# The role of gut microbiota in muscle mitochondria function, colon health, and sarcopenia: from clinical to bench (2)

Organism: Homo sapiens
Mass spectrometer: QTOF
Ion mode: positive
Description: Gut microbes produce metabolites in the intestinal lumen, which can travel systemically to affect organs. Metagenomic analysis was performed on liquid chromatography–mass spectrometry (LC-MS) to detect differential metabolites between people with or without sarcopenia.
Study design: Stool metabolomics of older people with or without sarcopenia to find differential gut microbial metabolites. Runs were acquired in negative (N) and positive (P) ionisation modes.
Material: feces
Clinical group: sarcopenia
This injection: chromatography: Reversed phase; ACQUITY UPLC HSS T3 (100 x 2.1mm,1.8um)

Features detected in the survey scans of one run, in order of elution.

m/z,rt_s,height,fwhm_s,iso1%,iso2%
981.9,338,8.5e2,2,61,-
970.7,338,7.8e2,7,70,-
971.1,338,7.4e2,2,58,-
981.6,338,7.2e2,2,70,-
789.1,338,7.1e2,2,59,-
780.4,338,7.0e2,2,-,-
982.1,338,6.9e2,2,74,-
969.4,338,6.7e2,2,-,-
992.6,338,6.2e2,2,-,-
980.3,338,5.8e2,2,92,-
788.1,338,4.4e2,2,-,-
789.7,338,4.1e2,2,-,-
143.0,338,3.6e2,3,-,-
992.9,338,6.5e2,2,-,-
789.2,338,6.5e2,2,-,-
130.0,338,5.7e2,4,-,-
797.9,338,4.9e2,2,-,-
980.5,338,4.4e2,2,-,-
991.7,338,3.8e2,2,-,-
398.3,339,8.2e2,4,-,-
824.3,340,2.5e2,2,-,-
555.2,340,4.8e2,4,-,-
618.2,340,3.6e2,3,-,-
426.1,343,4.4e2,3,-,-
445.2,346,2.9e2,5,-,-
537.2,347,6.5e2,3,-,-
457.2,347,4.1e2,2,-,-
533.2,348,3.1e2,4,-,-
474.1,348,1.4e3,3,-,-
226.2,348,3.9e2,2,-,-
163.1,348,3.5e2,4,-,-
100.0,348,2.8e2,4,-,-
531.2,349,1.8e3,2,31,-
611.3,351,5.6e2,3,-,-
498.1,353,4.9e2,3,-,-
617.3,356,9.2e2,4,36,-
83.0,357,2.3e2,4,-,-
588.3,358,4.0e2,8,-,-
339.0,358,6.8e2,51,-,-
241.0,358,2.7e2,5,-,-
499.2,359,1.3e3,4,26,-
565.2,359,8.3e2,4,-,-
571.3,359,3.6e2,3,-,-
257.0,359,1.5e3,123,-,-
386.1,360,9.4e2,3,-,-
100.0,361,3.2e2,4,-,-
416.4,361,2.0e3,3,31,-
105.0,362,5.0e2,33,-,-
457.1,364,6.2e2,2,-,-
130.2,364,2.6e2,5,-,-
185.1,365,1.7e3,20,-,-
461.3,365,7.4e2,3,-,-
323.2,365,3.4e2,7,-,-
542.3,367,5.8e2,3,-,-
476.1,367,5.0e2,3,-,-
498.1,368,6.2e2,3,-,-
514.1,368,6.0e2,3,-,-
529.2,368,4.9e2,3,-,-
295.2,368,4.8e2,10,-,-
595.3,368,3.5e2,7,-,-
571.3,368,1.2e3,5,28,-
593.3,368,8.2e2,6,-,-
265.2,368,3.5e2,7,-,-
305.2,368,2.9e2,4,-,-
563.2,369,1.5e3,3,33,-
559.2,369,8.3e2,3,-,-
247.1,370,7.0e2,2,-,-
733.3,370,3.8e2,2,-,-
347.1,371,6.3e2,2,-,-
301.2,372,2.1e3,3,-,-
333.2,373,1.6e3,3,-,-
222.2,373,7.5e2,4,-,-
145.1,373,4.5e2,3,-,-
303.1,373,1.6e3,4,-,-
243.1,373,1.4e3,4,-,-
163.1,373,5.0e2,28,-,-
385.1,374,3.1e2,4,-,-
523.2,376,2.1e3,5,26,-
631.3,379,5.3e2,4,-,-
230.2,380,5.4e2,3,-,-
295.2,383,4.2e2,4,-,-
418.2,383,4.8e2,2,-,-
593.3,383,4.7e2,8,-,-
609.3,384,4.4e2,2,-,-
241.1,385,2.4e2,4,-,-
406.4,385,8.0e2,4,-,-
595.3,386,3.5e2,15,-,-
619.3,388,7.0e2,4,-,-
265.2,390,3.7e2,4,-,-
335.2,391,3.0e2,5,-,-
545.3,391,2.8e2,3,-,-
593.3,391,1.1e3,5,35,-
485.3,391,6.7e2,4,-,-
241.2,391,3.6e2,4,-,-
351.2,391,2.7e2,3,-,-
81.1,391,2.6e2,4,-,-
518.2,392,8.7e2,31,-,-
302.2,392,6.1e2,3,-,-
230.2,393,4.5e2,6,-,-
130.2,393,3.8e2,14,-,-
